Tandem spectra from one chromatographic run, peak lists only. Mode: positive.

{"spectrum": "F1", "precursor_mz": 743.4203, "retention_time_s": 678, "msms": [[430.904, 100], [743.424, 77], [741.484, 68], [540.885, 64], [401.956, 61], [226.950, 57], [631.372, 56], [307.253, 50], [488.255, 50], [469.970, 49]]}

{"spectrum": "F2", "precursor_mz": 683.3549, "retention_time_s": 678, "msms": [[273.148, 100], [291.231, 93], [158.962, 74], [680.449, 68], [681.461, 61], [613.335, 58], [306.110, 56], [615.533, 54], [188.072, 52], [458.281, 52]]}

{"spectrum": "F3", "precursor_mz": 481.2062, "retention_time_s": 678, "msms": [[441.296, 100], [479.412, 34], [479.245, 24], [270.322, 23], [442.295, 23], [245.184, 21], [443.322, 19], [432.232, 18], [343.012, 18], [414.264, 17]]}

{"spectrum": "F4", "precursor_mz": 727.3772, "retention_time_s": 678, "msms": [[226.948, 100], [685.431, 97], [658.437, 73], [686.445, 73], [725.494, 72], [384.272, 50], [515.908, 50], [657.365, 50], [725.423, 47], [724.493, 45]]}

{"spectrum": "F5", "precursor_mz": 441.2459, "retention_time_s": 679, "msms": [[438.503, 100], [439.507, 42], [438.233, 18], [139.150, 6], [261.170, 6], [371.181, 5], [171.009, 5], [265.973, 5], [215.147, 5], [231.090, 5]]}

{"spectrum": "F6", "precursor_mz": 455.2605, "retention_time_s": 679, "msms": [[453.396, 100], [453.523, 16], [391.161, 16], [163.107, 15], [252.880, 14], [386.265, 13], [139.113, 13], [127.150, 12], [310.359, 12], [156.137, 12]]}

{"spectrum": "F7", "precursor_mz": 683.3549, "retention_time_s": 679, "msms": [[681.404, 100], [613.344, 87], [619.465, 72], [283.258, 68], [429.248, 68], [201.093, 65], [237.096, 64], [569.888, 64], [681.533, 64], [150.125, 63]]}

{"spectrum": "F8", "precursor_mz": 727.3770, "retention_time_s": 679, "msms": [[685.433, 100], [226.953, 55], [658.455, 50], [216.918, 40], [725.427, 37], [592.825, 33], [469.924, 32], [429.838, 31], [629.464, 31], [249.908, 28]]}

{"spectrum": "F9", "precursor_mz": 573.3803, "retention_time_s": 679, "msms": [[570.326, 100], [571.320, 69], [366.156, 37], [503.423, 34], [126.065, 32], [300.974, 32], [540.341, 32], [547.867, 32], [571.351, 31], [165.011, 30]]}

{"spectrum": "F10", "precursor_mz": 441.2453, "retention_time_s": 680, "msms": [[438.503, 100], [439.507, 84], [438.234, 23], [439.234, 12], [439.298, 12], [406.215, 11], [133.085, 10], [377.229, 10], [150.127, 9], [399.232, 9]]}

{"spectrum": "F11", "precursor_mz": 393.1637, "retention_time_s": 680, "msms": [[158.962, 100], [390.259, 71], [265.969, 64], [168.030, 44], [391.230, 44], [251.176, 43], [302.877, 42], [391.203, 42], [309.128, 41], [205.096, 36]]}

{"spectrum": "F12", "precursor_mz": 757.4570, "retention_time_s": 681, "msms": [[226.950, 100], [755.562, 71], [265.955, 55], [227.198, 43], [754.525, 43], [384.760, 42], [690.575, 39], [757.459, 38], [382.398, 37], [453.887, 37]]}

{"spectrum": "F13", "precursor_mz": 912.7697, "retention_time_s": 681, "msms": [[494.565, 100], [495.570, 62], [265.964, 15], [469.324, 14], [226.952, 11], [605.910, 10], [430.907, 9], [496.572, 8], [909.805, 8], [270.983, 8]]}

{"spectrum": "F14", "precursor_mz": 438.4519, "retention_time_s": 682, "msms": [[371.165, 100], [436.212, 62], [365.162, 58], [435.298, 56], [185.887, 52], [284.279, 52], [175.036, 51], [406.223, 50], [338.172, 45], [397.024, 45]]}

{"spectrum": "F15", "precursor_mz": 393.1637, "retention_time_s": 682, "msms": [[158.961, 100], [329.244, 66], [226.948, 49], [391.186, 46], [216.822, 41], [151.135, 39], [262.969, 37], [284.816, 37], [173.120, 37], [195.127, 37]]}

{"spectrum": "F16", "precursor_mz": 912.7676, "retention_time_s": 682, "msms": [[494.563, 100], [495.566, 33], [362.930, 16], [226.952, 14], [469.326, 11], [430.914, 11], [909.839, 9], [496.569, 8], [909.591, 8], [333.145, 7]]}

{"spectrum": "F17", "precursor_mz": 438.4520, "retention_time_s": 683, "msms": [[371.161, 100], [435.297, 83], [300.986, 65], [313.153, 64], [371.205, 57], [383.702, 56], [143.962, 54], [377.236, 54], [302.669, 51], [436.523, 49]]}

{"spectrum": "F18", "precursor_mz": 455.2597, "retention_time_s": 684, "msms": [[452.511, 100], [453.266, 67], [453.520, 55], [453.218, 54], [189.085, 37], [453.373, 36], [435.447, 35], [436.474, 30], [306.238, 29], [301.117, 25]]}

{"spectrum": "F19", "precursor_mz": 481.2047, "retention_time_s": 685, "msms": [[441.294, 100], [442.296, 45], [479.301, 43], [478.325, 35], [479.241, 33], [479.403, 30], [105.073, 27], [441.367, 26], [335.254, 25], [395.222, 25]]}

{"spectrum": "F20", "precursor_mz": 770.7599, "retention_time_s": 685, "msms": [[498.901, 100], [362.918, 79], [226.951, 75], [767.514, 56], [430.917, 36], [158.962, 33], [495.841, 30], [567.893, 28], [131.072, 25], [371.255, 23]]}

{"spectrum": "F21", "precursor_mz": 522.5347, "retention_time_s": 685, "msms": [[520.589, 100], [456.313, 61], [388.856, 55], [519.321, 45], [441.293, 44], [200.959, 43], [133.084, 40], [312.344, 40], [492.285, 39], [226.250, 37]]}

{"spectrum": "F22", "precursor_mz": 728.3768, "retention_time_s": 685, "msms": [[686.435, 100], [685.431, 50], [359.175, 47], [362.933, 45], [252.872, 42], [255.947, 42], [726.460, 38], [479.266, 35], [122.101, 34], [311.170, 34]]}

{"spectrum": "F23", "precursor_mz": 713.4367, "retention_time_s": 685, "msms": [[711.514, 100], [226.949, 96], [711.424, 81], [713.443, 81], [242.932, 54], [188.041, 51], [272.202, 50], [457.351, 50], [265.962, 49], [278.302, 47]]}

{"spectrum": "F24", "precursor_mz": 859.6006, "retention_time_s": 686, "msms": [[859.606, 100], [441.296, 49], [757.588, 37], [503.294, 29], [459.310, 15], [449.285, 14], [377.263, 13], [461.361, 13], [842.698, 13], [226.950, 12]]}

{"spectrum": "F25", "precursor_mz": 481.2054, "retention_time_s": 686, "msms": [[441.296, 100], [442.297, 28], [478.519, 15], [465.430, 14], [475.714, 14], [256.856, 13], [399.252, 13], [321.336, 13], [303.109, 12], [315.157, 12]]}

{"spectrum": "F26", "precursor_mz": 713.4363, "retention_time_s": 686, "msms": [[711.428, 100], [442.300, 97], [158.961, 86], [226.948, 82], [494.598, 77], [511.898, 75], [155.071, 74], [315.248, 73], [252.876, 71], [311.926, 71]]}

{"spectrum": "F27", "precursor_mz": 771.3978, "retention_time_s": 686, "msms": [[226.949, 100], [430.910, 39], [362.924, 37], [158.964, 25], [769.565, 21], [498.901, 18], [566.878, 17], [769.636, 16], [495.483, 13], [702.887, 13]]}

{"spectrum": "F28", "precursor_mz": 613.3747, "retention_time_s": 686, "msms": [[611.341, 100], [611.419, 78], [611.401, 76], [207.098, 68], [611.487, 68], [611.653, 68], [525.245, 63], [575.504, 63], [610.482, 61], [255.136, 58]]}

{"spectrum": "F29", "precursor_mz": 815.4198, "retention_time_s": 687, "msms": [[154.121, 100], [226.954, 100], [382.174, 86], [812.623, 74], [193.118, 73], [123.082, 67], [430.920, 63], [408.182, 58], [570.313, 55], [158.962, 54]]}

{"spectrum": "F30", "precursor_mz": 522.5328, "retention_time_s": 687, "msms": [[520.574, 100], [520.344, 42], [184.887, 40], [519.372, 38], [388.855, 37], [126.073, 29], [251.123, 29], [388.888, 29], [504.358, 28], [503.305, 28]]}

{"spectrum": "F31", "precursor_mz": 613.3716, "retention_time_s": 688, "msms": [[273.146, 100], [335.222, 100], [407.897, 95], [349.237, 88], [230.076, 87], [487.298, 87], [577.525, 84], [194.156, 82], [136.115, 80], [217.104, 80]]}

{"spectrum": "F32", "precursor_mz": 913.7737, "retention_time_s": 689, "msms": [[494.564, 100], [495.568, 28], [226.946, 11], [496.575, 10], [911.731, 10], [911.580, 10], [909.637, 8], [200.951, 8], [362.920, 7], [494.498, 7]]}

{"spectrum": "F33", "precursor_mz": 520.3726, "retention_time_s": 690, "msms": [[270.240, 100], [298.273, 99], [299.277, 66], [455.320, 23], [271.244, 22], [517.540, 19], [518.378, 18], [518.557, 18], [131.074, 16], [242.207, 16]]}

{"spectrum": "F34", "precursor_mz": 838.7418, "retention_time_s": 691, "msms": [[226.952, 100], [430.919, 34], [566.887, 29], [702.865, 27], [770.842, 16], [294.941, 15], [292.201, 14], [634.872, 12], [265.960, 12], [494.568, 12]]}

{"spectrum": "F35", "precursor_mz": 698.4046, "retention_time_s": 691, "msms": [[430.915, 100], [226.949, 97], [566.884, 40], [158.963, 32], [498.896, 32], [696.431, 29], [695.485, 29], [696.646, 28], [696.588, 26], [385.231, 25]]}

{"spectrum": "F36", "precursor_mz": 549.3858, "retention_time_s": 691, "msms": [[481.257, 100], [547.416, 63], [226.950, 60], [171.058, 57], [547.475, 52], [546.415, 50], [547.259, 41], [184.098, 38], [510.022, 38], [255.292, 37]]}

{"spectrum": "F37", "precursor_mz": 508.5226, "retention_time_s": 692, "msms": [[441.297, 100], [469.321, 65], [506.560, 57], [437.238, 56], [471.108, 53], [442.306, 51], [439.154, 43], [505.298, 43], [226.951, 42], [270.315, 38]]}

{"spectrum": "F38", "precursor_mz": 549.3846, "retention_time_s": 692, "msms": [[481.258, 100], [425.212, 68], [547.329, 46], [215.041, 41], [298.348, 37], [547.263, 37], [469.339, 37], [199.093, 35], [529.463, 34], [130.159, 32]]}

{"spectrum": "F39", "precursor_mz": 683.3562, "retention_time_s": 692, "msms": [[226.951, 100], [681.424, 56], [613.331, 52], [150.132, 48], [205.116, 44], [344.871, 42], [214.155, 38], [230.113, 38], [298.936, 38], [447.901, 38]]}

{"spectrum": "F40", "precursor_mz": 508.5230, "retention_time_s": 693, "msms": [[441.296, 100], [506.568, 68], [437.240, 63], [256.302, 57], [142.054, 56], [438.233, 50], [284.328, 46], [471.109, 46], [505.333, 45], [505.428, 44]]}

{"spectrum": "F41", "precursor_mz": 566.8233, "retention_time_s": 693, "msms": [[362.924, 100], [226.950, 91], [430.913, 53], [158.965, 37], [294.937, 21], [363.932, 20], [239.136, 18], [282.314, 15], [150.126, 14], [269.318, 14]]}

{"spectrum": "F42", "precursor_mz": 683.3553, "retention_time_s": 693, "msms": [[681.456, 100], [613.326, 88], [160.119, 73], [243.951, 70], [293.180, 59], [329.245, 57], [272.202, 55], [551.007, 54], [150.127, 52], [189.011, 52]]}

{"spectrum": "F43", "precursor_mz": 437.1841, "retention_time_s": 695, "msms": [[434.289, 100], [435.297, 68], [371.162, 47], [435.173, 44], [191.193, 31], [317.207, 31], [251.120, 30], [401.426, 29], [434.231, 29], [226.946, 27]]}

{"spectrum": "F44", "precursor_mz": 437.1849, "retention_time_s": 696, "msms": [[434.288, 100], [435.223, 86], [435.297, 80], [435.012, 72], [371.152, 71], [270.325, 63], [304.965, 59], [285.193, 56], [241.274, 55], [367.237, 55]]}

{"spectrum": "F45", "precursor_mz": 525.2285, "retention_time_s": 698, "msms": [[522.586, 100], [523.596, 100], [265.958, 45], [523.565, 37], [455.311, 36], [340.352, 26], [156.136, 25], [305.163, 25], [298.306, 24], [445.413, 23]]}

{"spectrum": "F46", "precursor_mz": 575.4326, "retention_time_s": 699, "msms": [[441.308, 100], [150.105, 73], [541.359, 66], [537.316, 64], [573.435, 64], [573.287, 60], [364.163, 58], [265.959, 56], [304.979, 54], [309.198, 54]]}

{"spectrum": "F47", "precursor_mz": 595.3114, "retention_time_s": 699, "msms": [[226.946, 100], [526.294, 93], [525.277, 80], [593.334, 73], [538.603, 60], [563.860, 50], [209.047, 48], [176.112, 48], [592.492, 48], [227.087, 46]]}

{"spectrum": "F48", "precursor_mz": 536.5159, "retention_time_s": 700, "msms": [[226.948, 100], [469.331, 84], [284.296, 67], [285.295, 65], [265.963, 59], [158.963, 49], [521.591, 47], [163.972, 44], [177.067, 44], [408.460, 43]]}

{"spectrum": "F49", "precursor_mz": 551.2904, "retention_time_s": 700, "msms": [[287.144, 100], [482.265, 97], [549.343, 87], [481.259, 84], [503.248, 84], [518.850, 81], [486.393, 79], [199.091, 76], [421.184, 73], [139.035, 72]]}

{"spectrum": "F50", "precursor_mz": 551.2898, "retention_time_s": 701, "msms": [[549.338, 100], [549.404, 91], [548.601, 85], [481.257, 72], [265.965, 69], [485.392, 69], [199.170, 65], [332.187, 55], [346.010, 53], [465.519, 49]]}

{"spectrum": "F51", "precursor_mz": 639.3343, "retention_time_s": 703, "msms": [[569.315, 100], [635.502, 39], [122.097, 39], [571.320, 33], [282.317, 32], [158.962, 31], [607.412, 28], [336.917, 27], [570.315, 27], [365.200, 25]]}

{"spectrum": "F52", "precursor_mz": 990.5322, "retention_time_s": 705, "msms": [[591.257, 100], [869.559, 45], [592.260, 32], [226.949, 27], [870.565, 26], [531.236, 19], [430.908, 17], [871.563, 15], [107.972, 13], [515.238, 13]]}

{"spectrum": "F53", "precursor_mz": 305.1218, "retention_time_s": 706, "msms": [[303.141, 100], [249.181, 47], [212.235, 37], [129.986, 36], [113.061, 32], [298.210, 30], [104.066, 29], [303.117, 29]]}

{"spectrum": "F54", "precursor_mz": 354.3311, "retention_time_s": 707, "msms": [[270.289, 100], [195.144, 95], [188.063, 81], [352.196, 73], [216.936, 71], [130.158, 68], [136.120, 68], [165.161, 63], [242.248, 63], [312.267, 59]]}

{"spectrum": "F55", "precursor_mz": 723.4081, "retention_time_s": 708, "msms": [[499.240, 100], [612.377, 55], [611.366, 53], [226.949, 39], [420.279, 37], [430.917, 36], [500.253, 35], [419.275, 35], [719.833, 34], [685.432, 33]]}

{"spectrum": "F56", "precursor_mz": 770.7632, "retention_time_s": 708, "msms": [[226.951, 100], [634.880, 37], [767.519, 34], [566.890, 31], [498.899, 30], [768.528, 28], [430.912, 25], [655.394, 24], [463.298, 24], [158.962, 22]]}

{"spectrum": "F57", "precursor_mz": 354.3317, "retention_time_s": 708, "msms": [[102.100, 100], [352.234, 80], [133.984, 78], [217.077, 75], [315.171, 73], [187.056, 63], [273.143, 60], [300.969, 60]]}

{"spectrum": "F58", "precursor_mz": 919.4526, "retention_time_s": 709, "msms": [[578.111, 100], [477.122, 73], [563.090, 69], [622.094, 60], [535.078, 54], [579.119, 51], [605.084, 43], [226.882, 40], [531.084, 38], [651.087, 37]]}

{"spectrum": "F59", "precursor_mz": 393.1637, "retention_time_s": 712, "msms": [[390.954, 100], [226.817, 81], [323.907, 52], [391.044, 52], [389.894, 50], [188.941, 44], [255.784, 43], [390.117, 41], [322.917, 39], [324.868, 39]]}

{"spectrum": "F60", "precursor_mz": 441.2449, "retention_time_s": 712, "msms": [[437.972, 100], [242.969, 51], [438.970, 51], [406.367, 45], [439.532, 43], [314.919, 40], [113.027, 39], [177.002, 38], [216.975, 38], [306.705, 38]]}

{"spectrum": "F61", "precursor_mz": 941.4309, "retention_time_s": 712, "msms": [[557.888, 100], [226.815, 84], [494.275, 71], [922.978, 64], [558.889, 63], [584.887, 62], [634.495, 61], [642.868, 55], [495.266, 42], [626.879, 42]]}

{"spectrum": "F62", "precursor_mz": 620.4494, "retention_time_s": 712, "msms": [[617.131, 100], [618.135, 89], [617.078, 36], [454.299, 34], [618.003, 27], [549.132, 25], [618.078, 25], [163.011, 24], [616.020, 24], [328.982, 23]]}

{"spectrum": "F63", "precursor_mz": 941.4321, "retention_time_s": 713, "msms": [[557.887, 100], [226.813, 71], [643.871, 55], [922.971, 55], [642.864, 53], [498.902, 46], [584.888, 46], [495.273, 41], [542.872, 39], [543.869, 34]]}

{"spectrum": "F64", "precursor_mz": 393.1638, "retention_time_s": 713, "msms": [[158.869, 100], [390.963, 80], [199.045, 71], [211.017, 67], [326.987, 55], [264.071, 54], [209.097, 50], [269.144, 47], [374.758, 47], [324.879, 45]]}

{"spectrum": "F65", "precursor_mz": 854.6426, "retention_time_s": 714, "msms": [[449.013, 100], [377.037, 86], [645.116, 63], [585.109, 53], [252.915, 49], [552.181, 46], [533.058, 43], [461.083, 42], [309.018, 42], [551.170, 41]]}

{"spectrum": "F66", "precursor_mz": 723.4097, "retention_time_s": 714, "msms": [[498.942, 100], [610.999, 48], [419.024, 30], [499.944, 26], [612.008, 12], [420.023, 11], [500.946, 7], [480.940, 7], [226.814, 6], [721.079, 4]]}

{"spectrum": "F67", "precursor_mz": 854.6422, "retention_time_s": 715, "msms": [[533.060, 100], [573.148, 99], [563.119, 90], [645.116, 88], [449.018, 83], [180.940, 80], [226.815, 79], [757.142, 69], [551.169, 64], [547.142, 64]]}

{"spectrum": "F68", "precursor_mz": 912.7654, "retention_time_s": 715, "msms": [[494.267, 100], [495.271, 74], [516.935, 16], [226.815, 14], [562.927, 12], [590.914, 12], [911.186, 12], [476.971, 10], [559.908, 10], [561.916, 10]]}

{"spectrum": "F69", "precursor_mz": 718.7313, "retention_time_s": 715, "msms": [[498.941, 100], [419.024, 60], [610.997, 44], [701.087, 19], [226.814, 17], [515.590, 13], [430.651, 12], [715.979, 12], [717.113, 10], [476.966, 10]]}

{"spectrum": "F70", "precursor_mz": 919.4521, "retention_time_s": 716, "msms": [[577.939, 100], [562.924, 88], [505.962, 79], [578.945, 69], [490.947, 57], [476.975, 55], [621.902, 54], [517.916, 49], [534.937, 47], [603.898, 47]]}

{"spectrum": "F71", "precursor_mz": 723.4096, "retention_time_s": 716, "msms": [[498.942, 100], [611.001, 45], [419.023, 34], [499.943, 22], [612.000, 20], [420.023, 15], [500.942, 11], [226.811, 5], [613.993, 5], [481.940, 5]]}

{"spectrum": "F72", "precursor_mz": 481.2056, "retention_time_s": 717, "msms": [[441.033, 100], [297.073, 89], [443.033, 36], [479.212, 31], [479.001, 31], [413.022, 30], [298.078, 30], [477.992, 29], [442.033, 28], [478.953, 28]]}

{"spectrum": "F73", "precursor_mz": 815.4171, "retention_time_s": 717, "msms": [[542.599, 100], [811.234, 91], [354.681, 84], [550.948, 82], [326.761, 81], [813.074, 81], [226.816, 78], [612.526, 76], [516.990, 75], [811.986, 70]]}

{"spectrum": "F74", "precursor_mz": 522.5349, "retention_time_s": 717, "msms": [[520.272, 100], [521.035, 97], [485.505, 90], [520.925, 84], [254.131, 82], [450.945, 78], [270.119, 75], [519.250, 64], [318.675, 57], [520.993, 53]]}

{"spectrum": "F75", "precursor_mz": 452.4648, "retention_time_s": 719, "msms": [[449.123, 100], [450.937, 87], [450.120, 68], [411.981, 55], [364.894, 52], [76.877, 50], [304.991, 50], [431.068, 50], [226.817, 48], [450.021, 48]]}

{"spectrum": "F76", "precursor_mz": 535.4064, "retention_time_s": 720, "msms": [[533.149, 100], [532.144, 65], [265.800, 46], [284.157, 44], [284.121, 36], [533.039, 32], [226.815, 31], [265.840, 29], [532.047, 27], [227.064, 26]]}

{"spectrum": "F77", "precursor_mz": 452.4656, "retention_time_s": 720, "msms": [[450.946, 100], [449.215, 87], [392.980, 65], [284.129, 58], [449.303, 54], [450.133, 54], [160.923, 52], [256.807, 49], [320.669, 47], [384.934, 47]]}

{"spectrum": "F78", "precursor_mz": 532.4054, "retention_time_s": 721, "msms": [[226.813, 100], [529.004, 63], [529.497, 58], [158.869, 46], [277.016, 44], [422.181, 34], [447.521, 34], [529.943, 34], [314.996, 34], [362.938, 34]]}

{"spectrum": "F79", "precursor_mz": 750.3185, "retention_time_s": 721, "msms": [[708.953, 100], [710.951, 68], [709.955, 67], [711.956, 27], [683.027, 16], [226.812, 13], [692.928, 12], [748.054, 10], [712.948, 10], [158.868, 9]]}

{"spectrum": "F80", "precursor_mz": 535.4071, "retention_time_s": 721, "msms": [[532.144, 100], [533.149, 48], [226.815, 24], [265.802, 19], [532.035, 18], [284.122, 17], [532.541, 15], [533.039, 15], [354.123, 14], [532.980, 13]]}

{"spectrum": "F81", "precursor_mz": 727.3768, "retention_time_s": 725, "msms": [[724.054, 100], [685.019, 87], [686.026, 64], [320.951, 55], [498.949, 55], [238.953, 49], [378.707, 48], [725.082, 45], [362.685, 43], [151.042, 42]]}

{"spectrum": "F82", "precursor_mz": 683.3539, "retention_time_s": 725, "msms": [[680.994, 100], [517.021, 81], [554.033, 81], [572.509, 80], [328.961, 77], [362.706, 77], [681.378, 77], [613.984, 75], [145.978, 72], [304.945, 72]]}

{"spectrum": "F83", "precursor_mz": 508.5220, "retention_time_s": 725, "msms": [[507.017, 100], [492.181, 31], [441.030, 30], [226.815, 26], [370.944, 24], [436.971, 22], [506.249, 21], [252.123, 19], [256.147, 18], [424.751, 18]]}

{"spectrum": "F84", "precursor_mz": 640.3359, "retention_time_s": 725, "msms": [[568.974, 100], [638.297, 77], [618.516, 75], [232.846, 70], [226.817, 69], [265.816, 65], [346.946, 58], [550.971, 58], [638.229, 58], [228.827, 57]]}

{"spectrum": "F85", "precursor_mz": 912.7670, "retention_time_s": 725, "msms": [[494.265, 100], [495.267, 69], [226.814, 24], [562.922, 22], [643.063, 14], [910.185, 14], [561.908, 13], [621.902, 13], [476.972, 13], [911.162, 13]]}

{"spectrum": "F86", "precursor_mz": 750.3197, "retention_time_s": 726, "msms": [[708.951, 100], [710.951, 48], [709.955, 44], [711.952, 18], [692.925, 5], [712.951, 4], [694.931, 3], [693.929, 2], [746.381, 2], [695.924, 2]]}

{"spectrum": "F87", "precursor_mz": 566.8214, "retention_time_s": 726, "msms": [[362.706, 100], [226.813, 81], [158.869, 53], [430.654, 40], [294.760, 32], [565.029, 19], [431.666, 15], [158.893, 15], [496.935, 13], [282.148, 13]]}

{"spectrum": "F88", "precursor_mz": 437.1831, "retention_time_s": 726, "msms": [[434.029, 100], [370.936, 93], [435.032, 48], [375.971, 35], [178.889, 33], [285.145, 31], [393.034, 31], [211.960, 29], [243.789, 29], [371.024, 29]]}

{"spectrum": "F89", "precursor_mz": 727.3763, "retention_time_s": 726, "msms": [[226.814, 100], [642.110, 68], [685.022, 66], [724.837, 62], [725.232, 60], [670.522, 56], [723.160, 56], [725.123, 56], [179.073, 54], [396.995, 50]]}

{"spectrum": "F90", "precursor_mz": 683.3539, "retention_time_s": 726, "msms": [[362.710, 100], [681.001, 97], [612.969, 80], [477.708, 75], [409.904, 60], [679.115, 58], [150.037, 55], [251.088, 55], [541.038, 54], [129.912, 53]]}

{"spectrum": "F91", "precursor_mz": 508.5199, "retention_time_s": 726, "msms": [[507.016, 100], [506.247, 32], [441.034, 30], [270.113, 28], [326.997, 22], [265.802, 20], [469.044, 20], [470.812, 20], [436.980, 19], [282.135, 18]]}

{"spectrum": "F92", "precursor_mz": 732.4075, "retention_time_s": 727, "msms": [[408.005, 100], [226.810, 75], [430.650, 70], [729.015, 69], [728.017, 58], [476.986, 56], [729.137, 49], [728.344, 47], [494.264, 44], [284.088, 40]]}

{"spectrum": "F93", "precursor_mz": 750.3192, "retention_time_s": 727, "msms": [[708.951, 100], [710.949, 44], [709.953, 44], [711.953, 16], [692.923, 3], [712.953, 3], [693.933, 2], [653.907, 2], [652.914, 1]]}

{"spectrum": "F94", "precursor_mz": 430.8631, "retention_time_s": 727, "msms": [[226.813, 100], [158.867, 36], [429.048, 21], [227.817, 13], [90.922, 12], [414.998, 11], [228.817, 10], [127.075, 9], [320.665, 8], [265.801, 8]]}

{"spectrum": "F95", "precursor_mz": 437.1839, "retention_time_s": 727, "msms": [[184.780, 100], [232.839, 97], [377.338, 93], [434.971, 86], [252.726, 83], [262.924, 80], [300.787, 76], [374.037, 75], [141.999, 73], [314.970, 66]]}

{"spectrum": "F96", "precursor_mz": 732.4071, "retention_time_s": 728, "msms": [[226.813, 100], [409.006, 54], [430.654, 52], [408.006, 51], [729.104, 49], [362.710, 39], [728.026, 38], [730.046, 38], [732.413, 34], [730.363, 34]]}

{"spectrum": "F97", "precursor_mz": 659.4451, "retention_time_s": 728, "msms": [[381.943, 100], [656.970, 39], [383.939, 31], [382.946, 30], [657.105, 19], [309.096, 12], [315.032, 12], [252.719, 11], [264.985, 11], [122.022, 10]]}

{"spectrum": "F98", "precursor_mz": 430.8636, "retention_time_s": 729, "msms": [[226.883, 100], [429.187, 14], [158.915, 11], [429.152, 5], [294.846, 4], [227.886, 3], [429.112, 3], [133.049, 3], [429.243, 3], [137.093, 2]]}

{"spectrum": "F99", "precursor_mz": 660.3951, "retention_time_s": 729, "msms": [[382.059, 100], [383.062, 20], [384.057, 19], [658.181, 11], [385.057, 9], [657.170, 8], [226.883, 7], [319.124, 6], [252.800, 6], [136.084, 6]]}

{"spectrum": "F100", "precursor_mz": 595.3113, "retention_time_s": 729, "msms": [[525.136, 100], [226.880, 99], [254.216, 86], [185.019, 70], [179.097, 67], [593.238, 67], [591.176, 65], [252.802, 64], [526.117, 64], [592.191, 63]]}

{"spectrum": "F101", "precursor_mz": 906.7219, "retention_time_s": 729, "msms": [[226.882, 100], [494.416, 79], [904.292, 50], [903.290, 42], [770.611, 36], [362.816, 30], [498.752, 24], [520.081, 18], [283.174, 18], [566.711, 18]]}

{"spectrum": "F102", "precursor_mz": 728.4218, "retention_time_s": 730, "msms": [[685.223, 100], [686.230, 66], [382.055, 29], [688.235, 23], [726.265, 20], [641.270, 19], [320.764, 17], [642.277, 16], [524.327, 15], [686.375, 14]]}

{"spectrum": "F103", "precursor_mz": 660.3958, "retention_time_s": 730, "msms": [[382.174, 100], [384.172, 30], [657.362, 18], [657.503, 17], [383.177, 14], [660.389, 9], [122.096, 9], [658.367, 8], [385.169, 8], [385.200, 7]]}

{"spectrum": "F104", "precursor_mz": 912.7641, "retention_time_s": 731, "msms": [[494.565, 100], [495.570, 26], [226.950, 20], [242.930, 13], [363.201, 12], [496.569, 11], [430.908, 10], [302.984, 9], [592.370, 9], [607.414, 9]]}

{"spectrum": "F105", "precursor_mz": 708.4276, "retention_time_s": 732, "msms": [[495.264, 100], [663.450, 76], [551.323, 49], [664.451, 40], [552.330, 26], [496.263, 26], [607.386, 25], [439.203, 20], [665.453, 17], [608.386, 13]]}

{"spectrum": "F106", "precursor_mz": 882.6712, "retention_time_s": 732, "msms": [[217.104, 100], [607.290, 48], [608.294, 25], [226.951, 22], [606.284, 19], [533.252, 18], [709.380, 17], [879.629, 16], [218.105, 15], [838.853, 13]]}

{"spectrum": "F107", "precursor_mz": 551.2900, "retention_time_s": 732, "msms": [[481.262, 100], [549.296, 44], [254.285, 39], [503.235, 36], [389.166, 35], [534.552, 35], [549.518, 35], [226.941, 35], [130.988, 30], [288.143, 30]]}

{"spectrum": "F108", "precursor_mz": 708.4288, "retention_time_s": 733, "msms": [[495.264, 100], [663.451, 61], [551.324, 41], [496.268, 37], [664.454, 33], [552.328, 22], [439.199, 18], [607.388, 16], [665.454, 9], [440.205, 8]]}

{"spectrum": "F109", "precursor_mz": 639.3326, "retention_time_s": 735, "msms": [[569.315, 100], [570.323, 76], [301.210, 75], [158.962, 72], [302.194, 59], [637.384, 59], [363.312, 58], [160.969, 53], [436.091, 53], [637.515, 52]]}

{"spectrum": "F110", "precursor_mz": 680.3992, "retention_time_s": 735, "msms": [[663.452, 100], [495.263, 86], [551.323, 59], [664.453, 39], [496.265, 37], [607.388, 25], [439.202, 23], [497.269, 23], [552.332, 19], [440.205, 16]]}

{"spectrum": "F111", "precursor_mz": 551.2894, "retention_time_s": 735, "msms": [[481.257, 100], [549.317, 57], [282.312, 53], [278.289, 40], [480.282, 38], [235.153, 35], [194.061, 31], [254.287, 31], [493.568, 30], [503.243, 30]]}

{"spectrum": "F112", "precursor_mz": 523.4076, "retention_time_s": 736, "msms": [[520.548, 100], [455.303, 89], [270.314, 85], [521.301, 65], [184.899, 63], [254.282, 61], [185.080, 60], [284.300, 58], [223.164, 55], [248.255, 54]]}

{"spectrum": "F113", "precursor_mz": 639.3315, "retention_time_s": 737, "msms": [[569.318, 100], [165.013, 77], [386.259, 72], [637.398, 70], [472.193, 66], [158.963, 63], [226.954, 63], [236.997, 63], [573.344, 61], [255.235, 60]]}

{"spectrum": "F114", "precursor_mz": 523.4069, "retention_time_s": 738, "msms": [[465.525, 100], [226.949, 92], [520.586, 82], [437.245, 70], [521.834, 70], [312.324, 64], [122.091, 59], [208.105, 54], [265.266, 53], [271.272, 53]]}

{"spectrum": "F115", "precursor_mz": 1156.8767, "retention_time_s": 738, "msms": [[494.565, 100], [495.569, 41], [226.955, 8], [362.926, 8], [685.429, 7], [496.568, 7], [498.900, 7], [158.965, 7], [1053.680, 6], [591.259, 5]]}

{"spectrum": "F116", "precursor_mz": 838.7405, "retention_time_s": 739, "msms": [[173.077, 100], [226.951, 78], [566.886, 26], [702.864, 25], [634.884, 19], [175.086, 14], [174.079, 12], [295.938, 10], [291.193, 10], [498.907, 10]]}

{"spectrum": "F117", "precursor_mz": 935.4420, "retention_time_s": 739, "msms": [[503.244, 100], [271.077, 29], [607.252, 27], [693.290, 27], [504.254, 22], [677.278, 14], [694.299, 14], [272.082, 14], [226.950, 10], [273.096, 10]]}

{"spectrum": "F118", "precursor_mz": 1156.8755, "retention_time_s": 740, "msms": [[494.567, 100], [495.570, 45], [496.573, 10], [709.508, 7], [226.955, 6], [533.253, 6], [469.911, 5], [500.921, 5], [548.281, 5], [593.272, 5]]}

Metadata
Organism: Cyanobacteria
Instrument: maXis
Preparation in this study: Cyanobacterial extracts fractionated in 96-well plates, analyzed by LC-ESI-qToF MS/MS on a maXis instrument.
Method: LC-ESI-qToF MS/MS, maXis
Project: Cyanobacteria
MassIVE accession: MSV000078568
